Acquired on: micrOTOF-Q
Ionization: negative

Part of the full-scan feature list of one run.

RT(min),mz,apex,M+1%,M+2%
5.51,512.849,2.4e2,-,-
5.51,362.937,2.2e2,-,-
5.52,428.892,2.3e2,-,-
5.52,452.918,2.4e2,-,-
5.53,256.957,3.0e2,-,-
5.53,208.965,2.2e2,-,-
5.53,514.900,1.8e2,-,-
5.54,384.937,4.1e2,-,-
5.54,210.953,3.1e2,-,-
5.54,306.934,2.1e2,-,-
5.55,345.067,4.7e2,-,-
5.55,446.910,4.0e2,-,-
5.55,190.929,3.0e2,-,-
5.56,344.940,2.2e2,-,-
5.57,178.979,4.0e2,-,-
5.57,580.850,1.7e2,-,-
5.58,210.949,3.5e2,-,-
5.58,158.977,2.2e2,-,-
5.59,304.915,5.5e2,-,-
5.60,384.936,4.2e2,-,-
5.60,512.860,2.4e2,-,-
5.61,573.260,2.4e2,-,-
5.61,496.884,2.0e2,-,-
5.61,344.934,1.9e2,-,-
5.61,450.885,1.8e2,-,-
5.62,276.950,3.1e2,-,-
5.63,471.058,7.1e2,27,-
5.64,226.967,4.6e2,-,-
5.64,452.929,3.1e2,-,-
5.64,372.896,1.8e2,-,-
5.64,256.957,3.8e2,-,-
5.65,360.904,2.6e2,-,-
5.65,288.939,4.4e2,-,-
5.65,130.964,3.9e2,-,-
5.65,376.899,1.8e2,-,-
5.66,240.914,2.7e2,-,-
5.68,158.978,3.4e2,-,-
5.68,306.933,2.8e2,-,-
5.68,180.973,4.8e2,-,-
5.69,206.972,6.0e2,-,-
5.69,446.907,2.6e2,-,-
5.69,304.919,5.8e2,-,-
5.69,178.977,3.3e2,-,-
5.69,514.895,2.7e2,-,-
5.70,276.948,3.1e2,-,-
5.70,235.931,1.8e2,-,-
5.70,294.948,2.7e2,-,-
5.71,384.937,5.4e2,-,-
5.72,287.101,3.3e2,-,-
5.72,372.901,2.3e2,-,-
5.73,130.968,3.5e2,-,-
5.73,378.918,7.8e2,-,-
5.73,158.980,3.4e2,-,-
5.74,288.937,3.9e2,-,-
5.74,256.953,3.2e2,-,-
5.76,304.914,7.5e2,-,-
5.76,208.964,2.0e2,-,-
5.76,647.096,1.7e2,-,-
5.77,288.931,3.0e2,-,-
5.77,520.911,1.8e2,-,-
5.77,180.973,6.7e2,-,-
5.77,344.937,2.8e2,-,-
5.78,582.884,2.4e2,-,-
5.78,243.945,1.9e2,-,-
5.78,446.901,3.2e2,-,-
5.79,514.893,2.5e2,-,-
5.79,452.923,3.0e2,-,-
5.80,450.887,2.1e2,-,-
5.82,208.960,2.9e2,-,-
5.82,210.950,2.7e2,-,-
5.82,344.934,2.6e2,-,-
5.83,256.956,4.1e2,-,-
5.84,258.172,4.8e2,-,-
5.84,496.886,1.8e2,-,-
5.84,130.968,2.7e2,-,-
5.84,588.908,1.9e2,-,-
5.85,213.112,3.3e2,-,-
5.85,514.891,2.9e2,-,-
5.85,190.932,2.2e2,-,-
5.86,360.911,3.4e2,-,-
5.86,372.906,2.8e2,-,-
5.86,292.924,1.8e2,-,-
5.86,240.910,2.2e2,-,-
5.87,440.887,1.7e2,-,-
5.88,378.924,7.4e2,-,-
5.88,294.952,2.3e2,-,-
5.88,276.950,2.7e2,-,-
5.89,235.926,2.7e2,-,-
5.89,306.941,2.0e2,-,-
5.90,288.938,2.8e2,-,-
5.92,518.871,1.9e2,-,-
5.93,360.920,2.0e2,-,-
5.94,631.115,1.8e2,-,-
5.94,226.967,4.0e2,-,-
5.96,235.922,1.7e2,-,-
5.97,394.901,1.8e2,-,-
5.97,452.930,3.1e2,-,-
5.98,114.989,2.6e2,-,-
5.98,130.969,3.2e2,-,-
5.98,210.956,2.5e2,-,-
5.98,178.974,1.7e2,-,-
5.98,582.878,1.7e2,-,-
5.99,514.896,3.3e2,-,-
6.00,256.953,4.6e2,-,-
6.00,496.886,1.6e2,-,-
6.01,206.973,5.8e2,-,-
6.01,190.929,2.1e2,-,-
6.02,452.922,3.2e2,-,-
6.02,276.948,2.8e2,-,-
6.05,447.077,1.8e2,-,-
6.06,210.954,3.7e2,-,-
6.06,294.954,2.7e2,-,-
6.07,372.906,1.8e2,-,-
6.07,384.933,4.6e2,-,-
6.09,130.966,3.7e2,-,-
6.09,306.934,2.5e2,-,-
6.10,226.970,4.6e2,-,-
6.10,450.889,1.9e2,-,-
6.11,288.938,2.9e2,-,-
6.11,496.876,2.1e2,-,-
6.12,208.956,2.5e2,-,-
6.12,285.039,2.0e2,-,-
6.14,481.115,2.3e2,-,-
6.14,226.966,5.2e2,-,-
6.15,292.929,2.5e2,-,-
6.15,235.924,2.0e2,-,-
6.15,276.950,2.2e2,-,-
6.16,452.929,2.6e2,-,-
6.16,210.952,2.3e2,-,-
6.16,520.908,1.8e2,-,-
6.16,180.974,6.1e2,-,-
6.16,304.912,5.0e2,-,-
6.16,114.994,2.3e2,-,-
6.17,206.976,5.8e2,-,-
6.18,310.936,5.4e2,-,-
6.19,208.963,2.1e2,-,-
6.19,240.912,1.9e2,-,-
6.19,539.070,3.8e2,-,-
6.20,431.085,3.1e2,-,-
6.20,546.075,1.8e2,-,-
6.21,539.062,5.3e2,-,-
6.21,705.224,3.6e2,-,-
6.22,471.075,6.1e2,-,-
6.22,637.228,4.5e2,-,-
6.22,329.066,2.1e2,-,-
6.22,449.081,2.1e2,-,-
6.22,767.192,1.7e2,-,-
6.22,387.105,6.2e2,-,-
6.22,591.219,3.6e2,-,-
6.22,607.048,3.3e2,-,-
6.22,493.056,2.7e2,-,-
6.23,425.067,5.8e2,-,-
6.23,455.090,3.6e2,-,-
6.23,478.085,2.7e2,-,-
6.23,373.050,2.2e2,-,-
6.23,681.069,1.8e2,-,-
6.24,419.055,1.8e2,-,-
6.24,545.070,3.8e2,-,-
6.25,177.057,3.0e2,-,-
6.25,210.955,2.0e2,-,-
6.26,631.115,4.5e2,-,-
6.26,208.958,1.7e2,-,-
6.26,288.942,2.0e2,-,-
6.28,206.974,4.4e2,-,-
6.28,206.971,4.2e2,-,-
6.28,158.980,2.9e2,-,-
6.28,632.117,1.7e2,-,-
6.29,452.924,3.7e2,-,-
6.29,114.987,1.8e2,-,-
6.29,588.907,1.7e2,-,-
6.30,235.928,4.1e2,-,-
6.30,288.938,3.6e2,-,-
6.30,440.889,2.3e2,-,-
6.31,226.968,4.8e2,-,-
6.31,444.880,1.8e2,-,-
6.32,292.920,2.1e2,-,-
6.33,226.965,4.1e2,-,-
6.35,339.067,2.0e2,-,-
6.36,310.932,8.4e2,-,-
6.36,190.933,2.2e2,-,-
6.36,227.085,1.6e2,-,-
6.37,446.899,4.1e2,-,-
6.37,362.937,2.4e2,-,-
6.37,588.907,1.8e2,-,-
6.38,384.935,5.7e2,-,-
6.39,582.884,1.8e2,-,-
6.40,114.991,1.7e2,-,-
6.41,130.964,3.2e2,-,-
6.41,440.895,2.4e2,-,-
6.42,256.955,3.2e2,-,-
6.42,296.145,3.5e2,-,-
6.42,229.167,2.7e2,-,-
6.43,226.967,4.2e2,-,-
6.43,446.907,2.9e2,-,-
6.43,288.938,2.8e2,-,-
6.43,178.975,1.8e2,-,-
6.44,304.915,6.6e2,-,-
6.44,384.938,4.0e2,-,-
6.44,395.227,2.2e2,-,-
6.45,206.973,5.4e2,-,-
6.45,158.978,3.5e2,-,-
6.45,130.971,2.7e2,-,-
6.45,514.886,2.0e2,-,-
6.45,276.947,2.0e2,-,-
6.45,294.953,3.1e2,-,-
6.45,130.967,2.8e2,-,-
6.45,446.901,2.7e2,-,-
6.45,452.919,2.7e2,-,-
6.46,310.928,7.7e2,-,-
6.47,190.932,2.8e2,-,-
6.48,223.098,4.7e2,-,-
6.48,381.052,2.9e2,-,-
6.48,306.938,1.9e2,-,-
6.48,339.069,1.7e2,-,-
6.49,313.066,7.1e2,-,-
6.49,307.050,4.3e2,-,-
6.49,412.919,1.7e2,-,-
6.49,235.917,2.2e2,-,-
6.50,256.957,2.3e2,-,-
6.50,375.039,2.0e2,-,-
6.51,304.916,5.1e2,-,-
6.53,384.932,4.2e2,-,-
6.53,573.113,3.8e2,-,-
6.53,579.612,2.1e2,-,-
6.54,360.914,3.0e2,-,-
6.54,514.898,1.9e2,-,-
6.55,520.914,1.8e2,-,-
6.56,588.094,2.1e2,-,-
6.57,587.084,5.2e2,-,-
6.57,582.875,1.8e2,-,-
6.57,256.953,3.6e2,-,-
6.57,276.951,2.8e2,-,-
6.57,158.979,2.5e2,-,-
6.57,294.951,2.3e2,-,-
6.57,226.964,2.1e2,-,-
6.58,180.973,5.5e2,-,-
6.58,235.927,2.6e2,-,-
6.58,958.226,2.4e2,-,-
6.60,304.913,5.4e2,-,-
6.62,180.969,3.0e2,-,-
6.62,375.036,8.5e2,-,-
6.62,491.165,5.2e2,35,-
6.62,449.041,4.7e2,-,-
6.62,573.099,3.2e2,-,-
6.62,507.137,2.9e2,-,-
6.63,381.054,7.8e2,-,-
6.63,201.089,7.0e2,-,-
6.63,601.102,3.6e2,-,-
6.63,645.134,1.9e2,-,-
6.64,443.031,3.6e2,-,-
6.64,513.151,4.2e2,32,-
6.64,135.119,3.9e2,-,-
6.64,256.955,2.6e2,-,-
6.65,623.084,1.8e2,-,-
6.66,573.110,4.3e2,-,-
6.66,226.969,4.0e2,-,-
6.66,514.891,2.1e2,-,-
6.67,378.921,7.6e2,-,-
6.67,359.071,3.0e2,-,-
6.67,645.125,2.6e2,-,-
6.68,378.916,4.4e2,-,-
6.68,206.973,4.0e2,-,-
6.69,277.107,5.8e2,-,-
6.70,276.952,3.4e2,-,-
6.70,360.914,1.7e2,-,-
6.71,513.143,2.8e2,-,-
6.71,517.035,2.4e2,-,-
6.71,323.025,2.3e2,-,-
6.71,384.940,2.1e2,-,-
6.72,449.046,5.0e2,-,-
6.72,491.168,4.3e2,-,-
6.72,291.070,4.0e2,-,-
6.72,177.094,2.7e2,-,-
6.72,208.962,2.2e2,-,-
6.72,217.086,2.5e2,-,-
6.73,180.115,7.2e2,-,-
6.73,573.104,3.8e2,-,-
6.73,443.025,3.1e2,-,-
6.74,511.014,2.6e2,-,-
6.75,384.932,4.8e2,-,-
6.75,339.059,2.2e2,-,-
6.75,589.102,2.4e2,-,-
6.75,226.961,2.0e2,-,-
6.76,235.927,2.9e2,-,-
6.76,180.973,6.1e2,-,-
6.76,446.910,2.9e2,-,-
6.76,288.943,1.7e2,-,-
6.77,130.968,3.6e2,-,-
6.77,520.907,2.9e2,-,-
6.78,452.918,3.0e2,-,-
6.79,226.967,4.1e2,-,-
6.79,450.882,2.8e2,-,-
6.80,344.934,3.0e2,-,-
6.81,114.991,2.5e2,-,-
6.81,971.238,1.9e2,-,-
6.82,378.920,7.7e2,-,-
6.82,276.950,3.7e2,-,-
6.82,288.938,3.2e2,-,-
6.82,970.221,2.8e2,-,-
6.82,440.883,1.9e2,-,-
6.83,304.912,4.4e2,-,-
6.83,574.114,3.8e2,-,-
6.84,215.132,7.7e2,-,-
6.84,582.879,1.9e2,-,-
6.85,215.126,4.6e2,-,-
6.85,428.890,1.8e2,-,-
6.85,304.915,5.9e2,-,-
6.86,208.962,3.1e2,-,-
6.86,485.053,3.0e2,-,-
6.86,464.065,5.1e2,-,-
6.87,206.971,3.6e2,-,-
6.87,555.096,3.5e2,-,-
6.87,210.958,2.4e2,-,-
6.87,294.953,2.0e2,-,-
6.87,320.044,1.9e2,-,-
6.88,589.104,2.8e2,-,-
6.88,605.111,2.0e2,-,-
6.89,235.924,3.1e2,-,-
6.90,158.977,3.0e2,-,-
6.91,584.599,5.3e2,-,-
6.91,595.595,2.8e2,-,-
6.91,440.886,2.6e2,-,-
6.92,514.885,5.0e2,-,-
6.92,452.925,3.1e2,-,-
6.92,362.940,1.8e2,-,-
6.94,259.159,3.6e2,-,-
6.94,520.909,2.0e2,-,-
6.95,569.072,3.2e2,-,-
6.95,560.119,2.7e2,-,-
6.95,208.961,2.4e2,-,-
6.95,641.066,4.3e2,-,-
6.96,304.915,5.9e2,-,-
6.96,584.616,2.7e2,-,-
6.96,709.051,2.1e2,-,-
6.96,384.934,4.3e2,-,-
6.96,560.129,3.0e2,-,-
6.96,669.072,2.2e2,-,-
6.96,146.958,1.9e2,-,-
6.97,715.068,3.6e2,-,-
6.98,316.946,8.0e2,-,-
6.98,226.967,3.7e2,-,-
6.98,344.934,2.3e2,-,-
6.98,585.103,2.3e2,-,-
7.00,458.077,3.9e2,-,-
7.00,446.904,3.2e2,-,-
7.00,575.101,2.1e2,-,-
7.00,372.900,1.7e2,-,-
7.00,275.090,4.4e2,-,-
7.01,514.893,2.1e2,-,-
7.01,207.105,4.8e2,-,-
7.01,469.067,1.8e2,-,-
7.02,225.111,2.6e2,-,-
7.02,918.178,2.3e2,-,-
7.02,208.959,2.1e2,-,-
7.03,341.102,5.4e2,-,-
7.03,571.089,4.3e2,-,-
7.03,917.157,3.4e2,-,-
7.03,555.093,4.9e2,-,-
7.03,130.968,4.7e2,-,-
7.03,206.973,4.0e2,-,-
7.04,440.896,1.7e2,-,-
7.04,235.927,3.8e2,-,-
7.05,310.930,8.4e2,-,-
7.05,180.975,6.8e2,-,-
7.05,281.177,3.4e2,-,-
7.05,587.102,3.1e2,-,-
7.05,575.109,1.8e2,-,-
7.05,735.147,1.7e2,-,-
7.05,520.914,2.3e2,-,-
7.06,571.096,2.5e2,-,-
7.06,378.920,7.2e2,-,-
7.06,226.966,4.6e2,-,-
7.07,452.922,3.0e2,-,-
7.08,316.951,8.6e2,-,-
7.08,206.975,3.4e2,-,-
7.08,596.099,2.6e2,-,-
7.08,360.916,2.2e2,-,-
7.09,574.620,5.0e2,-,-
7.09,130.965,3.0e2,-,-
7.09,585.096,3.0e2,-,-
7.10,584.603,3.3e2,-,-
7.10,344.936,2.0e2,-,-
7.10,715.076,2.5e2,-,-
7.10,571.091,2.5e2,-,-
7.10,709.056,2.1e2,-,-
7.10,440.889,1.9e2,-,-
7.11,647.085,8.2e2,55,-
7.11,625.102,7.9e2,36,-
7.11,629.138,2.1e2,-,-
7.12,573.623,4.8e2,-,-
7.13,130.969,2.2e2,-,-
7.13,545.117,1.7e2,-,-
7.14,235.927,2.6e2,-,-
7.14,545.104,2.0e2,-,-
7.15,264.159,7.4e2,-,-
7.15,310.931,6.8e2,-,-
7.15,326.129,3.6e2,-,-
7.15,589.107,3.0e2,-,-
7.15,276.950,2.4e2,-,-
7.15,158.979,4.0e2,-,-
